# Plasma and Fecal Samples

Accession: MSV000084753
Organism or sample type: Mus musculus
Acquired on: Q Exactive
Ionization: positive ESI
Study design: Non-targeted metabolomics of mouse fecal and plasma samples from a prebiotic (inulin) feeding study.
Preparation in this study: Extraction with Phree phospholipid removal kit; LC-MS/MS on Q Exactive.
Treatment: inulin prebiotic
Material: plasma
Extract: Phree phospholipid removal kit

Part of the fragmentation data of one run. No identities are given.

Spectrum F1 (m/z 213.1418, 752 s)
113.017|2
129.048|18
131.027|4
145.043|28
147.022|2
179.100|5
190.004|10
195.131|18
197.111|9
213.142|100

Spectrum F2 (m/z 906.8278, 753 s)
90.977|28
158.964|46
226.952|100
294.939|5
362.926|27
430.914|20

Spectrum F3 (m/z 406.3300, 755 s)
91.920|4
135.003|8
186.046|4
328.015|5
329.018|12
360.324|83
406.330|100

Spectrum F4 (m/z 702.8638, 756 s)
90.977|40
158.964|51
226.951|100
294.939|6
362.926|20
430.914|6

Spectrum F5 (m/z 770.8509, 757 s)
90.977|37
158.964|51
226.952|100
294.939|6
362.926|22
430.914|10

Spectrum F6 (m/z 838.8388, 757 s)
90.977|29
158.964|49
226.952|100
294.938|5
362.926|25
430.914|19

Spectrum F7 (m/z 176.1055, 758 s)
82.053|6
94.053|11
134.071|41
135.079|100
153.090|5
176.106|46

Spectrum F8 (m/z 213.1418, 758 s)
129.048|16
131.027|5
145.043|27
147.022|2
179.100|6
190.004|5
195.131|18
197.111|9
213.142|100

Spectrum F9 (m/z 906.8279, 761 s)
90.977|23
158.964|42
226.952|100
294.940|5
362.926|24
430.914|20

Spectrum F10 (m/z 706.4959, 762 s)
327.078|12
383.141|30
439.203|54
495.266|100
551.329|52
607.391|56
663.453|36

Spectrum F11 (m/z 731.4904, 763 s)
327.079|15
383.141|43
439.203|56
481.582|5
495.266|100
515.384|27
551.327|53
607.391|59
663.453|46
690.449|5

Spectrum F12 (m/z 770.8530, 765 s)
90.977|36
158.964|47
226.952|100
294.939|5
362.927|22
430.914|10

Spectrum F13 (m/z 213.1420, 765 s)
113.017|1
129.048|17
131.027|5
145.043|27
147.022|2
179.100|5
190.004|6
195.131|17
197.111|9
213.142|100

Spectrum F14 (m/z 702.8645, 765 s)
90.977|39
158.964|52
226.952|100
294.939|6
362.926|19
430.914|5

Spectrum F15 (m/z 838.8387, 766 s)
90.977|30
158.964|46
226.952|100
294.939|6
362.926|24
430.914|19

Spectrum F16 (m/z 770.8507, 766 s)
90.977|36
158.964|52
226.952|100
294.939|6
362.926|24
430.914|12

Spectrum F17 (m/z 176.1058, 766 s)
82.053|6
93.045|4
94.053|13
134.071|44
135.079|100
153.090|5
176.106|44

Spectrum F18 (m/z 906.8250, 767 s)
90.977|27
158.964|44
226.952|100
294.938|4
362.926|21
430.914|20

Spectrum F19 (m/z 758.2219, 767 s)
91.058|26
149.045|16
167.056|32
225.043|19
239.095|24
299.062|100
344.976|15
355.070|13
359.029|37
415.037|12

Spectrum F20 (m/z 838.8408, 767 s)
90.977|31
158.964|44
226.952|100
294.939|6
362.926|24
430.914|20

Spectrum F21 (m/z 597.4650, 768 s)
343.169|10
507.416|100
581.435|10
597.466|38

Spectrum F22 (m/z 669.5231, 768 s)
214.986|7
229.002|16
339.228|72
415.227|5
507.417|82
567.382|5
583.414|7
651.514|8
653.493|7
669.524|100

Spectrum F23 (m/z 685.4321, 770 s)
81.951|3
120.152|4
256.833|4
283.869|4
320.775|16
561.264|5
685.434|100

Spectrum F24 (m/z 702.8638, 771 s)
90.977|37
158.964|50
226.951|100
294.939|6
362.926|19
430.914|5

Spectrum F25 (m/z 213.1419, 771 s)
113.017|1
129.048|17
131.027|5
145.043|29
147.022|2
179.100|6
190.004|6
195.131|19
197.111|8
213.142|100

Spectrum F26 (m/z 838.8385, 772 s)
90.977|29
158.964|44
226.951|100
294.939|5
362.926|23
430.914|17

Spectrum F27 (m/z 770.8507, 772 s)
90.977|36
158.964|50
226.951|100
294.939|6
362.926|24
430.914|11

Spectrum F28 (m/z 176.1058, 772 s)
82.053|7
94.053|15
108.069|4
134.071|46
135.079|100
176.106|39

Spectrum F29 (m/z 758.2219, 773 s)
91.058|27
149.045|16
167.056|34
225.043|18
239.095|24
299.062|100
344.976|16
355.070|15
359.028|38
415.037|14

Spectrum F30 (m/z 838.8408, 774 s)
90.977|29
158.964|46
226.952|100
294.939|6
362.926|25
430.914|19

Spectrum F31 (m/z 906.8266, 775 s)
90.977|27
158.964|43
226.952|100
294.939|5
362.926|25
430.914|20

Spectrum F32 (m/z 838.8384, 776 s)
90.977|30
158.964|47
226.952|100
294.939|5
362.926|25
430.914|22

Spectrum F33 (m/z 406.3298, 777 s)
135.003|10
328.016|6
329.016|17
360.324|82
406.330|100

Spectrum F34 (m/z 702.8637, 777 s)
90.977|38
158.964|51
226.952|100
294.939|6
362.926|21
430.914|5

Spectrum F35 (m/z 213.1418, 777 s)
113.017|1
129.048|16
131.027|5
145.043|27
147.022|2
179.100|6
190.004|6
195.131|18
197.111|8
213.142|100

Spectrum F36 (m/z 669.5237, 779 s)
214.986|8
229.002|14
339.228|76
415.226|4
507.417|79
567.384|4
583.413|6
651.513|9
653.492|8
669.524|100

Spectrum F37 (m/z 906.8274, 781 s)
90.977|29
158.964|45
226.952|100
294.939|5
362.926|23
430.914|21

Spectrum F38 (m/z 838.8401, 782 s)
90.977|29
158.964|45
226.952|100
294.939|5
362.926|24
430.914|17

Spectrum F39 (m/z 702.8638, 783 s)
90.977|40
158.964|55
226.952|100
294.939|6
362.926|20
430.914|5

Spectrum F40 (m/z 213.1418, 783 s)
113.017|2
129.048|17
131.027|5
145.043|28
147.022|2
179.100|5
190.004|6
195.131|16
197.111|9
213.142|100

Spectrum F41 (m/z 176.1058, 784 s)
82.053|5
94.053|12
134.071|41
135.079|100
153.090|5
176.106|44

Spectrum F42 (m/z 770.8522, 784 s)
90.977|36
158.964|52
226.952|100
294.939|5
362.926|24
430.914|10

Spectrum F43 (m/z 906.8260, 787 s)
90.977|28
158.964|45
226.952|100
294.939|5
362.926|23
430.914|20

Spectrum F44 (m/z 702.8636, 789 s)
90.977|43
158.964|53
226.952|100
294.939|6
362.926|21
430.913|5

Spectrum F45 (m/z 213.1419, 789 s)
113.017|1
129.048|18
131.027|5
145.043|27
147.022|2
179.100|6
190.004|7
195.131|17
197.111|8
213.142|100

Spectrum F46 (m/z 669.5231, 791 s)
214.986|7
229.002|15
339.228|72
415.227|4
507.416|80
567.383|5
583.415|7
651.514|8
653.491|7
669.524|100

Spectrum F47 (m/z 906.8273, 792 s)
90.977|28
158.964|47
226.952|100
294.939|5
362.926|27
430.914|20

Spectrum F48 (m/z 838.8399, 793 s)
90.977|29
158.964|44
226.952|100
294.938|6
362.926|24
430.914|19

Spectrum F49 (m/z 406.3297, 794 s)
135.003|6
328.015|5
329.017|12
360.324|88
406.330|100

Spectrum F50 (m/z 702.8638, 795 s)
90.977|40
158.964|55
226.952|100
294.939|5
362.926|19
430.915|5

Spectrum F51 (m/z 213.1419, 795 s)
113.017|1
129.048|17
131.027|4
145.043|27
147.022|3
179.100|5
190.003|4
195.131|17
197.111|8
213.142|100

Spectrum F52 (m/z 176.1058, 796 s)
82.053|6
93.045|4
94.053|15
108.069|4
130.087|5
134.071|44
135.079|100
153.090|4
176.106|43

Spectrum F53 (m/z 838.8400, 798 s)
90.977|29
158.964|48
226.952|100
294.939|6
362.926|26
430.914|19

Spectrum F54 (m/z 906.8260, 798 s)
90.977|27
158.964|42
226.952|100
294.938|5
362.926|22
430.914|19

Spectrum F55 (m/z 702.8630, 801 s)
90.977|41
158.964|53
226.951|100
294.939|7
362.926|19
430.914|5

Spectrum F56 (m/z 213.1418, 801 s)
113.017|1
129.048|18
131.027|5
145.043|28
147.022|2
179.100|6
190.004|7
195.131|17
197.110|9
213.142|100

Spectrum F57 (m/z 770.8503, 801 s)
90.977|34
158.964|50
226.952|100
294.938|5
362.926|24
430.914|10

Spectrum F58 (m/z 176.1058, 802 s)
82.053|6
94.053|9
134.071|36
135.079|100
153.090|5
176.106|46

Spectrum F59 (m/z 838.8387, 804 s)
90.977|28
158.964|47
226.951|100
294.939|5
362.926|25
430.914|20

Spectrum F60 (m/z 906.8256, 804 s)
90.977|27
158.964|43
226.951|100
362.926|22
430.914|20
